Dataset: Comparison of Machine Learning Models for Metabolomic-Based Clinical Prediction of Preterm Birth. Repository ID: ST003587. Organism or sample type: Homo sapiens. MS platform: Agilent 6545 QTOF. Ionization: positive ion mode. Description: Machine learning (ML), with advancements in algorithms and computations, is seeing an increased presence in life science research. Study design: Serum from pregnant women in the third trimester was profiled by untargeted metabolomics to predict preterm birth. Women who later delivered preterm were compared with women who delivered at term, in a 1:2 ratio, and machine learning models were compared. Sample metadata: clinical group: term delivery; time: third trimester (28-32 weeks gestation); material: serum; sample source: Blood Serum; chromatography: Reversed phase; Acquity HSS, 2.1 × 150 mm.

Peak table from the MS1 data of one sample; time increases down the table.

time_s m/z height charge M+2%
552 476.325 3.4e2 - -
553 324.140 5.1e2 - -
553 235.166 3.7e2 - -
553 615.380 3.5e2 - -
553 138.980 3.0e2 - -
553 242.117 3.9e2 - -
553 337.233 3.7e2 - -
553 429.790 3.4e2 - -
553 564.304 3.3e2 - -
553 445.277 3.5e2 - -
553 593.870 3.2e2 - -
553 439.198 3.0e2 - -
554 319.186 5.6e2 - -
554 797.520 3.8e2 - -
554 534.336 3.4e2 - -
554 643.283 3.0e2 - -
554 410.255 1.4e3 2 -
555 78.999 4.6e2 - -
555 397.254 3.7e2 - -
555 64.016 3.4e2 - -
556 593.367 4.9e2 - -
556 231.907 3.2e2 - -
556 439.228 3.1e2 - -
557 92.006 4.4e2 - -
557 227.200 1.2e3 - -
557 753.494 6.1e2 - -
558 388.242 1.1e3 2 -
558 279.098 8.7e2 - -
558 305.208 6.2e2 - -
558 122.964 2.9e2 - -
559 325.197 7.1e2 - -
559 305.910 2.6e2 - -
559 571.354 6.3e2 2 -
559 549.843 5.7e2 - -
560 70.493 3.8e2 - -
560 549.341 9.9e2 - -
560 679.458 6.6e2 - -
560 279.156 3.4e2 - -
561 431.296 8.6e2 - -
561 516.304 9.8e2 - -
561 710.472 4.7e2 - -
561 78.999 3.7e2 - -
561 126.962 3.2e2 - -
562 383.166 4.2e2 - -
562 495.326 6.8e2 - -
562 365.171 1.1e3 1 -
562 266.639 1.1e3 2 -
562 709.469 1.1e3 - -
562 64.016 2.7e2 - -
563 415.210 8.1e2 - -
563 453.165 4.2e2 - -
563 227.083 4.1e2 - -
563 527.328 1.1e3 2 -
563 167.013 3.6e2 - -
563 357.277 3.5e2 - -
563 277.176 3.1e2 - -
564 366.229 3.8e2 - -
565 139.987 3.0e2 - -
565 99.969 3.2e2 - -
566 138.980 2.8e2 - -
566 258.079 5.8e2 - -
566 291.156 5.6e2 - -
566 217.158 4.4e2 - -
566 524.850 3.8e2 - -
566 298.177 1.3e3 - -
566 366.164 1.1e3 1 -
566 336.195 8.1e2 2 -
566 360.147 4.2e2 - -
567 401.173 1.3e3 - -
567 259.168 9.0e2 - -
567 418.163 8.1e2 - -
567 505.817 7.3e2 - -
567 178.088 7.2e2 - -
567 220.132 6.5e2 - -
567 157.575 5.1e2 - -
567 228.101 4.9e2 - -
567 57.069 4.0e2 - -
567 502.837 4.8e2 - -
567 666.414 3.2e2 - -
567 234.185 3.0e2 - -
568 485.145 9.2e2 - -
568 305.208 6.9e2 - -
568 478.291 2.6e2 - -
568 607.383 3.2e2 - -
569 295.187 5.9e2 - -
569 100.075 3.1e2 - -
569 126.961 2.9e2 - -
570 78.999 2.5e2 - -
570 249.182 1.4e3 - -
571 317.170 3.4e2 - -
571 332.137 6.2e2 - -
571 359.217 4.6e2 - -
571 70.493 3.0e2 - -
571 370.111 1.4e3 - -
571 215.582 5.5e2 - -
571 310.156 4.3e2 - -
571 319.224 3.1e2 - -
572 472.311 3.3e2 - -
572 480.824 5.2e2 - -
572 279.156 4.9e2 - -
573 644.401 4.4e2 - -
573 622.889 4.0e2 - -
573 288.632 3.8e2 - -
573 223.987 2.8e2 - -
574 478.319 3.8e2 - -
574 357.278 8.4e2 - -
574 482.322 6.4e2 - -
574 200.201 5.1e2 - -
574 522.344 4.3e2 - -
574 236.640 3.0e2 - -
574 101.071 2.5e2 - -
574 644.902 3.0e2 - -
575 291.646 6.8e2 - -
575 458.811 5.1e2 - -
575 450.297 4.0e2 - -
575 194.118 3.6e2 - -
575 383.165 3.3e2 - -
576 70.494 3.1e2 - -
576 85.941 3.0e2 - -
576 566.320 5.8e2 - -
576 100.075 2.9e2 - -
576 319.224 2.8e2 - -
576 348.164 2.9e2 - -
577 112.956 2.8e2 - -
577 462.292 3.4e2 - -
577 622.389 6.3e2 - -
577 167.013 3.2e2 - -
578 214.917 3.2e2 - -
578 313.096 3.1e2 - -
578 110.008 3.3e2 - -
578 500.273 8.3e2 - -
578 258.623 6.9e2 - -
578 412.319 3.2e2 - -
579 439.778 9.2e2 - -
579 179.107 5.2e2 - -
579 855.563 3.2e2 - -
579 453.243 3.0e2 - -
579 126.963 2.9e2 - -
579 367.172 2.7e2 - -
579 291.231 7.3e2 - -
579 335.217 3.0e2 - -
579 526.292 8.0e2 - -
580 600.375 8.6e2 2 -
580 270.622 5.2e2 - -
580 235.168 2.7e2 - -
580 578.363 1.3e3 - -
580 524.272 6.0e2 - -
580 597.898 3.1e2 - -
581 436.798 5.2e2 - -
581 417.765 7.6e2 - -
581 525.301 5.9e2 - -
581 575.885 3.4e2 - -
581 293.149 3.1e2 - -
582 377.171 2.6e2 - -
582 200.201 5.7e2 - -
583 621.280 7.8e2 - -
583 339.107 3.0e2 - -
583 627.298 1.4e3 1 -
583 604.290 1.0e3 - -
583 590.320 8.7e2 1 -
583 578.863 6.7e2 2 -
583 303.645 3.8e2 - -
583 610.307 1.2e3 1 -
583 289.631 8.5e2 - -
583 330.117 4.3e2 - -
584 271.657 4.9e2 - -
584 550.302 3.2e2 - -
584 325.670 3.0e2 - -
584 348.163 2.9e2 - -
584 287.632 7.9e2 - -
584 642.244 4.8e2 - -
584 299.218 6.9e2 - -
584 551.312 6.5e2 2 -
584 453.244 5.8e2 - -
584 811.536 5.7e2 - -
584 300.632 4.3e2 - -
585 287.130 8.4e2 - -
585 138.980 3.6e2 - -
585 281.643 3.1e2 - -
585 414.785 4.1e2 - -
586 553.871 4.1e2 - -
586 651.297 2.5e2 - -
586 219.195 4.5e2 - -
586 291.192 4.2e2 - -
586 556.349 1.4e3 - -
587 314.341 5.8e2 - -
587 471.287 2.8e2 - -
588 273.109 1.4e3 - -
588 307.166 8.0e2 - -
588 327.213 4.5e2 - -
588 556.851 9.3e2 - -
588 99.969 4.2e2 - -
588 325.177 3.2e2 - -
589 411.270 4.7e2 - -
589 377.171 4.7e2 - -
589 533.364 1.3e3 - -
589 454.291 4.2e2 - -
589 319.223 3.7e2 - -
589 139.987 3.2e2 - -
589 167.013 2.9e2 - -
